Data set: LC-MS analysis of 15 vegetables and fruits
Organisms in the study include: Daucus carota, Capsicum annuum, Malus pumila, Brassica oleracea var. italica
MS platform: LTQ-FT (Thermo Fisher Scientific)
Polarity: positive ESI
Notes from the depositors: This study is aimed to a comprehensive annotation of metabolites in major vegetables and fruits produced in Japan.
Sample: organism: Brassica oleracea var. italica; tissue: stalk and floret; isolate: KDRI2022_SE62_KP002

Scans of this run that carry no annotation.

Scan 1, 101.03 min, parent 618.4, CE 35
strong (>30%): 352.2 538.6 600.5
medium (5-30%): 309.4 335.5 336.8 472.5 526.4 599.7 603.5

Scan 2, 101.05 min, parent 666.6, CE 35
strong (>30%): 649.4
medium (5-30%): 311.2 337.2 371.2 407.1 593.5 607.3 630.9 635.1 650.3

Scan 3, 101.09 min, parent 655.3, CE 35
strong (>30%): 595.3 613.2

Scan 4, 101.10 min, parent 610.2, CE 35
strong (>30%): 355.0
medium (5-30%): 221.0 267.1 281.0 371.0
weak (<5%): 284.9 415.1 576.8 591.3 592.4

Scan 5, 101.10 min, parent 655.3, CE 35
strong (>30%): 596.3 614.3
medium (5-30%): 595.3 613.3

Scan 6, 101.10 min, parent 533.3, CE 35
strong (>30%): 176.9
weak (<5%): 251.0 459.3

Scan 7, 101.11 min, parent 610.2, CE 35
strong (>30%): 355.1 356.0
medium (5-30%): 221.0 267.0 268.0 281.0 282.1 370.9
weak (<5%): 222.1 592.5

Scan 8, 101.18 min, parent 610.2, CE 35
strong (>30%): 355.1
medium (5-30%): 267.0 281.0 591.4
weak (<5%): 221.1 371.0 549.3 577.0 592.4

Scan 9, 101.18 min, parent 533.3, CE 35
strong (>30%): 177.0
medium (5-30%): 251.1
weak (<5%): 459.3 515.6

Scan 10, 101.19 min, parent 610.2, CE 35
strong (>30%): 355.0 356.0
medium (5-30%): 221.1 267.0 268.0 281.1 282.1 370.9 592.3
weak (<5%): 593.4

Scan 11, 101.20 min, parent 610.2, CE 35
strong (>30%): 355.1 356.1 357.0
medium (5-30%): 220.9 267.0 268.0 269.0 281.0 282.1 283.0

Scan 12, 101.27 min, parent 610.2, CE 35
strong (>30%): 355.0
medium (5-30%): 267.1 281.0 591.4 592.4
weak (<5%): 221.1 371.0 415.1 549.3 576.8

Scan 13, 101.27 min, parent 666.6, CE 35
strong (>30%): 617.3 630.7 648.4 649.4
medium (5-30%): 606.3 620.4 621.4 634.3 635.4 647.7

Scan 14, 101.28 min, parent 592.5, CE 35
strong (>30%): 574.6
medium (5-30%): 330.3 575.6 592.4

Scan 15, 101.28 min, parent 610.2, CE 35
strong (>30%): 355.1 356.0
medium (5-30%): 221.0 266.9 268.0 281.0 282.0 371.0 592.3 593.4

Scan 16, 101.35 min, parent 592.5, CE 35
strong (>30%): 574.6
medium (5-30%): 330.3 575.6 592.4

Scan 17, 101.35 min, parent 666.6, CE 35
strong (>30%): 607.3 636.2 649.2
medium (5-30%): 311.3 415.3 417.3 593.0 631.4 635.1 650.2

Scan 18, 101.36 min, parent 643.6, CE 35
strong (>30%): 335.4 583.3 625.4
medium (5-30%): 336.5 471.4 599.3 607.4 611.0 615.3 626.4

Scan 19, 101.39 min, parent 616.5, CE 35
strong (>30%): 580.4 598.2
medium (5-30%): 307.5 308.4 309.4 335.6 361.1 562.6 567.3 599.2

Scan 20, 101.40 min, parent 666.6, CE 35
strong (>30%): 607.3 609.6 610.4 620.4 648.4
medium (5-30%): 581.2 612.9 617.1 631.2 649.4

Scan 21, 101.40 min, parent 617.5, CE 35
strong (>30%): 309.6 335.3 599.3
medium (5-30%): 308.3 336.4 471.4 525.3 543.3 559.5 583.2

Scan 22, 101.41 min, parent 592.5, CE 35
strong (>30%): 574.6
medium (5-30%): 330.3 592.4
weak (<5%): 533.4 575.6

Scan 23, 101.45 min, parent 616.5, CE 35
strong (>30%): 580.4 598.2
medium (5-30%): 238.1 562.4
weak (<5%): 281.4 430.2 458.3 491.5

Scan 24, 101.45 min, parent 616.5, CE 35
strong (>30%): 335.4 581.2 599.4
medium (5-30%): 221.1 309.2 310.5 356.9 505.4 528.8 589.6

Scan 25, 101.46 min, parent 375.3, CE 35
strong (>30%): 121.1 145.1 157.1 187.0 209.1 223.1 253.1 265.2 347.1 357.2

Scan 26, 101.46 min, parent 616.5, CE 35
strong (>30%): 310.4 600.3
medium (5-30%): 309.5 327.5 437.6 525.3 538.5 545.3 559.6 562.6

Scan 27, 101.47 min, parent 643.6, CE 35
strong (>30%): 335.5 583.3 625.4
medium (5-30%): 308.4 336.4 525.1 599.4 607.2 610.5 611.4

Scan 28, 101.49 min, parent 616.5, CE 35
strong (>30%): 580.3 598.2
medium (5-30%): 238.0 562.4 597.6
weak (<5%): 430.3 450.0 456.2 491.4

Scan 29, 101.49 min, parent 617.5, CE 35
strong (>30%): 581.4 598.8 599.5
medium (5-30%): 273.2 309.5 367.3 403.2 559.3 563.5 600.6

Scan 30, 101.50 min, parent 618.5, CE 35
strong (>30%): 538.4 582.3 600.3
medium (5-30%): 309.5 310.5 352.4 511.1 564.4 568.6 580.4

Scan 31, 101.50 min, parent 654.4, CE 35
strong (>30%): 383.3 584.5 635.5 636.5
medium (5-30%): 201.0 384.4 389.1 401.1 595.4 623.3

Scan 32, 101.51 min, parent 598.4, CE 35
strong (>30%): 554.3 579.8 580.5
medium (5-30%): 330.5 371.2 491.6 502.6 526.5 562.2 570.2

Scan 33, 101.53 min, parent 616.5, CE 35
strong (>30%): 352.3 538.4 582.5 600.3
medium (5-30%): 472.3 526.4 564.4 598.4
weak (<5%): 286.7 299.2

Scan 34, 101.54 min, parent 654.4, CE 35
strong (>30%): 383.3 584.5 635.5 636.4
medium (5-30%): 201.0 215.0 355.3 384.3 389.3 401.3

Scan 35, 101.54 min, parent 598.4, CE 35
strong (>30%): 579.8 580.6
medium (5-30%): 236.3 238.1 304.3 491.7 509.5 526.3 554.3 566.4

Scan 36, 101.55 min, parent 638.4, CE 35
strong (>30%): 479.5 507.4 620.5
medium (5-30%): 182.0 578.4 579.4 606.3
weak (<5%): 567.5 602.5 607.4

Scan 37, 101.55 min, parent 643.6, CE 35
strong (>30%): 335.5 336.4 625.4
medium (5-30%): 367.2 479.2 580.0 583.2 585.7 599.3 611.2

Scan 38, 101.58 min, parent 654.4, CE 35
strong (>30%): 383.2 389.4 584.4 635.5 636.4
medium (5-30%): 201.1 355.2 384.3 401.3 623.3

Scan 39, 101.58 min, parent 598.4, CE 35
strong (>30%): 580.5
medium (5-30%): 491.5 509.3 536.3 538.3 553.5 554.6 562.4 576.2 579.7

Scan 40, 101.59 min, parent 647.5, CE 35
strong (>30%): 591.3 629.5
medium (5-30%): 367.1 413.4 423.1 479.3 535.3 587.5 601.2 611.5

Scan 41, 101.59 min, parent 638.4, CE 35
strong (>30%): 182.0 507.4 620.4
medium (5-30%): 479.5 578.4 579.4 606.2
weak (<5%): 505.5 549.4 566.8

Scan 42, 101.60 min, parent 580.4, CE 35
strong (>30%): 491.3 561.8 562.5
medium (5-30%): 217.2 285.3 431.4 449.4 473.4 536.3 544.5

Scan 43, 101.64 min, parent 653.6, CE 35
strong (>30%): 201.1 383.3 401.2 621.2 635.1 635.7
medium (5-30%): 215.1 219.0 355.2 623.4

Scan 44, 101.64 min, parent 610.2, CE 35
strong (>30%): 355.0 549.3 550.3
medium (5-30%): 221.1 267.0 281.0 531.3 532.3 591.4 592.5

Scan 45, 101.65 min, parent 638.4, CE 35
strong (>30%): 479.5 507.5 620.4
medium (5-30%): 182.0 566.6 578.3 579.4 606.4
weak (<5%): 602.5 607.5

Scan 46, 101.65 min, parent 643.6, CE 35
strong (>30%): 335.4 336.5 598.1 612.6 626.5
medium (5-30%): 357.1 371.1 385.5 472.3 608.6

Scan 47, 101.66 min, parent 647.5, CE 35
strong (>30%): 367.2 535.4 591.3 629.4
medium (5-30%): 341.3 423.1 601.3 613.6 628.8 630.4

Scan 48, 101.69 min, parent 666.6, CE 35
strong (>30%): 649.4
medium (5-30%): 406.9 549.3 600.1 617.4 621.7 631.4 635.3 636.9 650.5

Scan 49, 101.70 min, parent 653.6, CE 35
strong (>30%): 383.3 389.2 634.8 635.5
medium (5-30%): 369.2 371.3 401.3 621.3 622.3 623.2

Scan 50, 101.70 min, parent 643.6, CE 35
strong (>30%): 335.3 336.4 626.3 627.3
medium (5-30%): 267.3 311.1 373.0 581.3 594.7 608.3

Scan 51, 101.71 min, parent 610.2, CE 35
strong (>30%): 355.0 549.3
medium (5-30%): 221.1 267.0 281.1 531.3 550.4 577.0 591.3 592.4

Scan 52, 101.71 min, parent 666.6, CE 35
strong (>30%): 637.2 650.4
medium (5-30%): 310.2 598.3 601.5 618.7 619.6 622.6 635.3 651.3

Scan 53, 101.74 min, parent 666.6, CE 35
strong (>30%): 649.4
medium (5-30%): 389.2 406.7 417.2 537.4 600.7 604.7 633.4 635.4 636.1

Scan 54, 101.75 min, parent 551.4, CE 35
strong (>30%): 532.6 533.5
medium (5-30%): 298.5 299.2 419.2 491.0 495.3 515.4 522.5 534.4

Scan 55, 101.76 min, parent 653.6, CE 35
strong (>30%): 383.3 401.2 634.9 635.7
medium (5-30%): 215.1 229.1 355.2 389.2 621.3 623.3

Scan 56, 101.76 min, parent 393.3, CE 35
strong (>30%): 375.3
medium (5-30%): 145.0 157.1 159.1 161.1 183.1 235.2 239.2 253.2 265.2

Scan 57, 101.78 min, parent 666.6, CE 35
strong (>30%): 649.4
medium (5-30%): 386.8 389.1 407.1 483.3 565.4 593.4 607.5 623.4 625.9

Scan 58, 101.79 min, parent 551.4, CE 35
strong (>30%): 533.4
medium (5-30%): 285.3 295.3 463.2 473.4 491.5 495.2 515.1 522.4 532.2

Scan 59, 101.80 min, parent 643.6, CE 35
strong (>30%): 336.4 626.6
medium (5-30%): 335.5 415.4 490.5 531.5 583.9 595.3 600.3 612.3

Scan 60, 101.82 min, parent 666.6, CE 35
strong (>30%): 610.2 617.5 631.0 635.1 648.1 648.7 649.5
medium (5-30%): 397.1 425.4 599.2
